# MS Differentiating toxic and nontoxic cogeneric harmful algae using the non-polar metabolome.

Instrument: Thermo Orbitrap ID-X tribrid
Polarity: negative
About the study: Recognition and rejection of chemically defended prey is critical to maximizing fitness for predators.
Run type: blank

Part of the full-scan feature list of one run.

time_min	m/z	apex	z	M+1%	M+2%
2.38	507.406	7.2e4	-	-	-
2.38	739.554	7.1e4	-	-	-
2.38	431.331	6.4e4	-	-	-
2.38	565.447	6.1e4	-	-	-
2.38	457.296	5.5e4	-	-	-
2.38	551.433	5.2e4	-	-	-
2.38	255.027	4.9e4	-	-	-
2.38	441.395	4.4e4	-	-	-
2.38	627.008	4.3e4	-	-	-
2.38	457.333	4.3e4	-	-	-
2.39	160.974	1.2e5	-	-	-
2.39	297.244	1.1e5	-	-	-
2.39	301.217	1.0e5	-	-	-
2.39	631.494	9.8e4	-	-	-
2.39	525.417	8.1e4	-	-	-
2.39	353.306	6.7e4	-	-	-
2.39	521.422	6.6e4	-	-	-
2.39	327.290	4.1e4	-	-	-
2.40	213.015	1.1e5	-	-	-
2.40	437.364	9.9e4	-	-	-
2.40	481.427	9.2e4	-	-	-
2.40	311.169	7.9e4	-	-	-
2.40	870.499	7.0e4	-	-	-
2.40	996.813	6.4e4	-	-	-
2.40	619.058	6.3e4	-	-	-
2.40	255.233	5.9e4	-	-	-
2.40	593.478	5.8e4	-	-	-
2.40	253.218	5.6e4	-	-	-
2.40	158.082	5.0e4	-	-	-
2.40	310.931	4.7e4	-	-	-
2.40	531.349	4.6e4	-	-	-
2.40	672.468	4.3e4	-	-	-
2.40	472.337	4.2e4	-	-	-
2.40	551.470	4.2e4	-	-	-
2.41	271.228	1.1e5	-	-	-
2.41	173.436	1.1e5	-	-	-
2.41	939.483	1.1e5	1	41	-
2.41	226.966	1.1e5	-	-	-
2.41	397.889	8.6e4	-	-	-
2.41	473.328	7.5e4	-	-	-
